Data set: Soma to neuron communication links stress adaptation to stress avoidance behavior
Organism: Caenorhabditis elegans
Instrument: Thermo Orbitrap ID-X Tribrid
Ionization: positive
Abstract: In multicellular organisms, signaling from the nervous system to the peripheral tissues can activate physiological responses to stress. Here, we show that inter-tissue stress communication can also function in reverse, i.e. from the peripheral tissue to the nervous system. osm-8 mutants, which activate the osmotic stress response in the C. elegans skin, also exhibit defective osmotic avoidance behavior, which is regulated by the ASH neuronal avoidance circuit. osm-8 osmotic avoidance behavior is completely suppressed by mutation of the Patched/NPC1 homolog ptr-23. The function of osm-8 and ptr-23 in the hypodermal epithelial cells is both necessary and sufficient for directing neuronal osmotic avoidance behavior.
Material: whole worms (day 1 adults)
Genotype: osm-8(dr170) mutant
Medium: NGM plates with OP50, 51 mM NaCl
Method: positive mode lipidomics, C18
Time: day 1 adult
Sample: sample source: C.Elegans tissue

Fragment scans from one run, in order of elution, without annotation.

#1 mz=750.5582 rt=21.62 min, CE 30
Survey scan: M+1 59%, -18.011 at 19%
Large (over 50%): [88.1119]

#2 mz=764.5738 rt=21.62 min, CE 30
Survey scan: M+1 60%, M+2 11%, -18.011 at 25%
Large (over 50%): [102.1275]

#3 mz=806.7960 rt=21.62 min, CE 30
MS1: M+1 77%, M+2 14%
Large (over 50%): [311.2935, 806.7971]
Medium (10 to 50%): [184.0725, 283.2632, 445.4683, 652.1863]

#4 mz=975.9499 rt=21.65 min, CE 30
Large (over 50%): [102.1277]
Medium (10 to 50%): [120.9253, 258.0456, 288.8958, 661.6089, 662.6028, 676.6329]

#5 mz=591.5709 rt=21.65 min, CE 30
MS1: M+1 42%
Large (over 50%): [67.4669, 71.0856, 111.2150, 167.4600, 191.1795, 215.9201]

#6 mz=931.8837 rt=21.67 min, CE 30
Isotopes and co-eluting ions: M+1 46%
Large (over 50%): [618.5548]
Medium (10 to 50%): [135.1160, 419.7108, 617.5488, 619.5670, 631.5707, 647.5957]

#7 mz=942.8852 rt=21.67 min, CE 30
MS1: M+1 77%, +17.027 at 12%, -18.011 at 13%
Large (over 50%): [154.2538, 442.7910, 535.1565, 716.9363]

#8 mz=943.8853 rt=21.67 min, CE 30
Large (over 50%): [566.9731, 589.2620]

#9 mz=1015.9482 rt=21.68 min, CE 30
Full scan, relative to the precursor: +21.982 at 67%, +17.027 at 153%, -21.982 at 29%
Large (over 50%): [157.7647, 168.8001, 475.4417, 870.1779]

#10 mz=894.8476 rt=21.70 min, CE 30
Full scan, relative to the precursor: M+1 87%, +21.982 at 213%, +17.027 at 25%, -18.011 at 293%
Large (over 50%): [293.7118]

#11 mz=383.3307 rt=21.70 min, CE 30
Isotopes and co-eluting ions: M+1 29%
Large (over 50%): [383.3300]
Medium (10 to 50%): [53.1529, 57.9585, 73.1669, 218.2419]

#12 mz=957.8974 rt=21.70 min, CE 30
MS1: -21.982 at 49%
Large (over 50%): [440.6538, 687.4168, 734.1289, 943.3602]

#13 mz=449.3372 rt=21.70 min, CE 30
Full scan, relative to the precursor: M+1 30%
Large (over 50%): [59.0603]
Medium (10 to 50%): [53.0225, 63.0895, 79.0438, 136.8916, 343.4245, 409.3682]

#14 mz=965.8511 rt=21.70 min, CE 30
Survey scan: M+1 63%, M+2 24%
Large (over 50%): [965.8502]
Small (up to 10%): [107.3187, 119.6879, 158.2132, 669.5806]

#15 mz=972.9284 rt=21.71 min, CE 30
Large (over 50%): [631.5638, 659.5970]
Medium (10 to 50%): [615.5406, 660.6037]
Small (up to 10%): [121.1012, 162.0995, 279.2700, 295.0580, 383.9297, 676.8403]

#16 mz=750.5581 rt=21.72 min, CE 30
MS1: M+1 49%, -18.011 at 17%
Large (over 50%): [88.1119]

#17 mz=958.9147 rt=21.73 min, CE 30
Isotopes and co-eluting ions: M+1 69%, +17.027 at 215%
Large (over 50%): [151.6184, 154.3813, 369.6992, 798.3230]

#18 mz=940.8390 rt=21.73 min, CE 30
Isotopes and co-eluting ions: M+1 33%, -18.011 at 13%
Large (over 50%): [940.8327]
Medium (10 to 50%): [229.5281, 257.3132]

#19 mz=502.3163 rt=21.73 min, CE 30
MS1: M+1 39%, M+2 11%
Large (over 50%): [88.1117]
Medium (10 to 50%): [102.1277, 266.8605, 339.0274]

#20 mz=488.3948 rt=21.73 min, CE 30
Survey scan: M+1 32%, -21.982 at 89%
Large (over 50%): [69.0725, 86.0728, 102.1277, 103.1157, 310.9490, 486.2770]

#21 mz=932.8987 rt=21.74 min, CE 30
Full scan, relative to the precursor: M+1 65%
Large (over 50%): [101.0273, 387.8201, 619.5677, 631.5721, 647.5981, 800.6852]

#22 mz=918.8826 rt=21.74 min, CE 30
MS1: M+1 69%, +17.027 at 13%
Large (over 50%): [565.5208, 621.5856, 635.5950, 649.6134]
Medium (10 to 50%): [176.1164]

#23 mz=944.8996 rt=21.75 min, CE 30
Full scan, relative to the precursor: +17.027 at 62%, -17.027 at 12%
Large (over 50%): [101.9270, 109.9945, 493.3568, 631.5699, 636.6475]

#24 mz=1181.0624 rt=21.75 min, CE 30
Large (over 50%): [150.0181, 220.0123, 353.2504, 613.6137, 926.8574]

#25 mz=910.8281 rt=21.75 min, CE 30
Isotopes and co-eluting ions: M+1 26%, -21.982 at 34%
Large (over 50%): [910.8250]
Small (up to 10%): [233.1479, 432.9495, 608.5607]

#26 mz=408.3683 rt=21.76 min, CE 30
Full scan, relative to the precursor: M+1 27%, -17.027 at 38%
Large (over 50%): [95.9183, 165.6533, 190.4220]

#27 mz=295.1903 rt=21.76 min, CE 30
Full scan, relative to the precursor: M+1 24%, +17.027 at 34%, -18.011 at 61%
Large (over 50%): [80.8587, 128.8568, 155.9486, 237.1518, 286.5011]

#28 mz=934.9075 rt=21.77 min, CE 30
Large (over 50%): [577.5203, 591.5314, 605.5544, 621.5826, 633.5786, 647.5961, 649.6141]
Medium (10 to 50%): [109.1013, 619.5665, 635.5996, 661.6128]

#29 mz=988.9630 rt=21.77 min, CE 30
Large (over 50%): [689.6446]
Medium (10 to 50%): [109.1010, 144.0123, 354.9981, 379.9813, 561.4910, 603.5353, 631.5682, 661.6088, 690.6483, 703.6467, 737.6605, 760.9454]

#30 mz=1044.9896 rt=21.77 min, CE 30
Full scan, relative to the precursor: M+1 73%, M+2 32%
Large (over 50%): [139.6595, 187.8150, 189.1302]

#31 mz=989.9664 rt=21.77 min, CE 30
Large (over 50%): [690.6489]
Medium (10 to 50%): [111.1178, 111.8556, 196.8341, 205.8979, 216.1030, 235.8791, 479.5388, 562.4944, 632.5726, 662.6248, 689.6425]

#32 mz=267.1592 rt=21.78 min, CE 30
Large (over 50%): [65.1947, 125.3703, 142.0332, 190.2996, 258.2306]

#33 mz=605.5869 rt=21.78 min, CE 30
Large (over 50%): [86.3351, 91.8235, 126.6190, 139.2722, 139.2863, 219.7522, 423.5793, 541.3868]

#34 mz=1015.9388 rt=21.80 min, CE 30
Large (over 50%): [233.1864, 383.9593, 718.6896, 730.6791]

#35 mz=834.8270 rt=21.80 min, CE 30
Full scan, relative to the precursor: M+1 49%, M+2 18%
Large (over 50%): [834.8287]
Medium (10 to 50%): [133.0864, 154.8920, 273.2249, 283.2623, 311.2943, 403.2683, 550.5587, 578.5883]
Small (up to 10%): [150.0681]

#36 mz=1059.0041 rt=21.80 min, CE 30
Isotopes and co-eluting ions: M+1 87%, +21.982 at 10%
Large (over 50%): [255.6006, 372.8480, 396.5114]

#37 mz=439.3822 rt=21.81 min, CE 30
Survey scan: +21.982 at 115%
Large (over 50%): [88.1122, 133.0865, 154.1190, 239.1490, 287.9826]

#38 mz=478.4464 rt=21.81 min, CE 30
Large (over 50%): [88.1119]

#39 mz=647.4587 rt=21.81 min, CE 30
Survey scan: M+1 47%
Large (over 50%): [647.4595]
Medium (10 to 50%): [72.0299, 72.0361, 79.0129]
Small (up to 10%): [86.8629]

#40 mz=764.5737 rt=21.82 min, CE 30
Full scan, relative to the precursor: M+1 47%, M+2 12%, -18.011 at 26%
Large (over 50%): [102.1275]

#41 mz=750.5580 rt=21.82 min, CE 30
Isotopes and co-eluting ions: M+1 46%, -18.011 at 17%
Large (over 50%): [88.1119]

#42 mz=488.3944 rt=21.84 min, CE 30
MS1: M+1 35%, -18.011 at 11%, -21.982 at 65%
Large (over 50%): [71.7816, 88.1118]
Medium (10 to 50%): [88.0815, 103.1158, 164.2278]

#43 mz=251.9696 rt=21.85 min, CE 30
Large (over 50%): [102.1275]
Medium (10 to 50%): [80.9468, 88.1119, 118.1231]

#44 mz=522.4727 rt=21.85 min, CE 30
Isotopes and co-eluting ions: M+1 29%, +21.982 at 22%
Large (over 50%): [88.1121]
Medium (10 to 50%): [72.9299, 74.8645, 121.6298]

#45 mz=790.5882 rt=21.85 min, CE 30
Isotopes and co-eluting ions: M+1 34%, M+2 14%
Large (over 50%): [89.0598, 133.0856]
Medium (10 to 50%): [106.9949, 423.3147, 743.3453]

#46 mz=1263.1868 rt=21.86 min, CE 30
Large (over 50%): [135.1168, 149.1323, 374.0754, 1232.3669]
Medium (10 to 50%): [198.0291, 230.0328, 300.2993]

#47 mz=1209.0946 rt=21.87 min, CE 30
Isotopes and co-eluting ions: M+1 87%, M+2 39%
Large (over 50%): [140.1392, 156.1703, 264.8603, 283.7911, 300.1347, 340.3387, 531.1144, 572.8386, 578.9093, 624.4225, 646.8425, 803.0507, 1086.4941, 1092.1584]

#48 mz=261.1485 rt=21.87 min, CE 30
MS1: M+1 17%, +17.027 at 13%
Large (over 50%): [60.7955]

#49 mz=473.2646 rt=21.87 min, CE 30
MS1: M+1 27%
Large (over 50%): [59.0604]
Medium (10 to 50%): [58.2721, 64.0821, 68.8537, 118.5844, 153.6013]

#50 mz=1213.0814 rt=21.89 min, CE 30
Large (over 50%): [127.3422, 221.8326, 549.4894]

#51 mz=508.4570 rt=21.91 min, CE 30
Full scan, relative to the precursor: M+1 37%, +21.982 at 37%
Large (over 50%): [88.1120]
Medium (10 to 50%): [54.3093, 73.9420, 78.6742, 81.7582, 102.1275]

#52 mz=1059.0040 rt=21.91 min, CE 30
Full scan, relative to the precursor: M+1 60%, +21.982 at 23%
Large (over 50%): [121.0828, 121.9374, 149.9077, 300.3678, 405.1080, 429.2912, 460.6573, 581.4187, 585.7653, 631.0366, 668.4917, 669.0450, 702.5818, 825.0654]

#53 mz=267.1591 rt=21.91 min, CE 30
Large (over 50%): [51.6122, 52.9710, 87.9098, 89.9366, 90.2747, 96.4828, 129.3783]

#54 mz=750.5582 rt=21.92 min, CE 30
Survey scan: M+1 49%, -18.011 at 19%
Large (over 50%): [88.1119]

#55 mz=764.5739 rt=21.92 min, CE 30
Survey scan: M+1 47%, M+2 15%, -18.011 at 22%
Large (over 50%): [102.1275]

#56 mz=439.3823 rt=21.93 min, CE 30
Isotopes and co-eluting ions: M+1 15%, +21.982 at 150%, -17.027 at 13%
Large (over 50%): [60.4513, 62.0850, 64.5833, 79.6482, 80.1126, 85.4423, 138.7150, 163.8742, 200.6552]

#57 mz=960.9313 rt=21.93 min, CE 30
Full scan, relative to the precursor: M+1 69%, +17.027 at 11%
Large (over 50%): [114.6590, 234.8867, 868.4291, 871.2866]

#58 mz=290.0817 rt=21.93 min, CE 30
Large (over 50%): [187.9773, 205.9880]
Medium (10 to 50%): [80.9225, 100.0377, 140.9458]

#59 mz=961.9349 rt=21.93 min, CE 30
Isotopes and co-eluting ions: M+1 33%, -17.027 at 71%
Large (over 50%): [121.5893, 183.5285, 245.6867, 614.1653, 649.6188]

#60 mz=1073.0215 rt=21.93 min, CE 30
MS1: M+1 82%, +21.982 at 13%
Large (over 50%): [116.6837, 130.1216, 264.3373]

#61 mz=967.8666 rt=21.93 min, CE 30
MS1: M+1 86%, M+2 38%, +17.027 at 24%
Large (over 50%): [967.8588]
Medium (10 to 50%): [147.2405, 203.3745, 236.7292, 321.9723]

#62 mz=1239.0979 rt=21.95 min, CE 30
Large (over 50%): [149.1331, 163.1485, 325.2749, 575.5045]
Medium (10 to 50%): [133.1021, 138.1566, 170.8098, 189.1647, 512.7181, 800.1901]

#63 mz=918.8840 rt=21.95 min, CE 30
Large (over 50%): [133.1194, 133.4572, 571.4835, 605.5524]

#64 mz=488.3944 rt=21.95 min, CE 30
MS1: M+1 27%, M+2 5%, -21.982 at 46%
Large (over 50%): [88.1118, 102.1276, 371.3372]
Medium (10 to 50%): [69.9027, 111.8406]

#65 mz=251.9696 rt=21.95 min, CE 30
Large (over 50%): [102.1275]
Medium (10 to 50%): [104.1311, 123.0792, 185.9085]

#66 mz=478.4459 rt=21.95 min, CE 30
Large (over 50%): [88.1119]

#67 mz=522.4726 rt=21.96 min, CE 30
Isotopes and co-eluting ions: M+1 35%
Large (over 50%): [88.1121]
Medium (10 to 50%): [65.1579, 139.4553, 177.1315, 260.0181, 277.5636, 313.6287]

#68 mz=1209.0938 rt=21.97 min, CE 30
Large (over 50%): [454.5190, 488.2511, 661.3068]

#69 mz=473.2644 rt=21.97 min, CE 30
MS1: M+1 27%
Large (over 50%): [59.0604]
Medium (10 to 50%): [88.1119, 104.0252, 245.9585, 283.9156]

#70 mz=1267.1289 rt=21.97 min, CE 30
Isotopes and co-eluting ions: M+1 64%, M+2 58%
Large (over 50%): [153.9543, 171.9562, 235.7859, 280.0026, 438.1502, 507.7341, 694.6286, 715.2292, 809.7735, 944.5917, 1044.3663, 1128.4801, 1224.4845, 1241.8157]

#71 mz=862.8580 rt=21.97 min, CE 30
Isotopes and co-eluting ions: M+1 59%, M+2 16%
Large (over 50%): [862.8577]
Medium (10 to 50%): [121.1017, 283.2635, 311.2935, 577.5222, 578.5938]
Small (up to 10%): [499.3496, 603.5382]

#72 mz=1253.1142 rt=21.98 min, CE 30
Large (over 50%): [143.9812, 268.0683, 275.2299, 357.7551, 478.2404, 504.2932, 625.1853, 692.2172, 700.3802, 815.4876, 975.5305, 1000.5005, 1033.2754, 1206.4226]

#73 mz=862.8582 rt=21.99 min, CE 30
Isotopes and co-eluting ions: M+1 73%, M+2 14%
Large (over 50%): [311.2951]
Medium (10 to 50%): [118.9881, 190.1477, 263.2358, 514.3500, 606.0266, 681.9945]

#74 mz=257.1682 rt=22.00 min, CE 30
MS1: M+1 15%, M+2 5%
Large (over 50%): [257.1677]
Medium (10 to 50%): [138.0039, 175.0892]
Small (up to 10%): [55.9064, 152.8318, 245.0506]

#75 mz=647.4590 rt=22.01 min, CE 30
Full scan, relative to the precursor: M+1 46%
Large (over 50%): [647.4587]
Medium (10 to 50%): [90.0786, 164.9600, 199.8090, 237.0014, 374.1127, 385.7614]

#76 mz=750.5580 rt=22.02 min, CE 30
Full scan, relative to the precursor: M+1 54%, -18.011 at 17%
Large (over 50%): [88.1119]

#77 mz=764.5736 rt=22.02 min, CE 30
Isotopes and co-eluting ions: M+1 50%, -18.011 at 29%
Large (over 50%): [102.1275]

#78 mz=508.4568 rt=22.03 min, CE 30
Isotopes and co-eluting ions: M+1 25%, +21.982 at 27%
Large (over 50%): [88.1119]
Medium (10 to 50%): [118.1228, 141.1363, 370.0652]

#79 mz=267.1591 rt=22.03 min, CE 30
Large (over 50%): [67.0281, 96.0973, 125.8549, 137.8713, 206.9251]

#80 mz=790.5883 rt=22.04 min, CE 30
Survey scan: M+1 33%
Large (over 50%): [89.0597, 133.0856]
Medium (10 to 50%): [207.2423, 226.1098, 280.2092, 307.1089, 443.2709]

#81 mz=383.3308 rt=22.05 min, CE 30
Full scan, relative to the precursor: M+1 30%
Large (over 50%): [383.3294]
Medium (10 to 50%): [79.5124]

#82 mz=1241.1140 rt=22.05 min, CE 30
Large (over 50%): [283.2223, 301.9749, 582.4014, 957.7963]

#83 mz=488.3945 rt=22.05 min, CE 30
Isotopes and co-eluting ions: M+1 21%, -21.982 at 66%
Large (over 50%): [58.9619, 74.0961, 88.1119, 118.0483]

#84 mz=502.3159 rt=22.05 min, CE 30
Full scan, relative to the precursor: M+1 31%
Large (over 50%): [88.1118]
Medium (10 to 50%): [60.6365, 67.5099, 107.3269, 208.2482, 362.5514]

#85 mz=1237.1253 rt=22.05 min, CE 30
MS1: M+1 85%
Large (over 50%): [710.8697, 788.5405, 841.7756, 1119.6887]

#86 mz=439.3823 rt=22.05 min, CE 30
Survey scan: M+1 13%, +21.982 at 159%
Large (over 50%): [55.7615, 69.8088, 89.5831, 133.0866, 239.1474, 312.7460]

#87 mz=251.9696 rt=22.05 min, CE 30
Large (over 50%): [102.1276]
Medium (10 to 50%): [116.8230, 171.0730, 206.2674, 233.8580]

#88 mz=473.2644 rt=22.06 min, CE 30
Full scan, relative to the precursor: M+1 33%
Large (over 50%): [59.0603]
Medium (10 to 50%): [88.1120, 90.9117, 102.1270, 263.1555, 266.8018]

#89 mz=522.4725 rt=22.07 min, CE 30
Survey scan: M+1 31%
Large (over 50%): [88.1118]
Medium (10 to 50%): [82.3419, 98.7376, 128.2867, 247.8038, 255.4353]

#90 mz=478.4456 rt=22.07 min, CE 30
Large (over 50%): [88.1119]

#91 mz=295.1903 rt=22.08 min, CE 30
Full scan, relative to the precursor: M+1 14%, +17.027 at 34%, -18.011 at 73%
Large (over 50%): [52.7786, 67.1457, 71.7074, 98.7132, 252.3337, 267.1955, 268.9970]
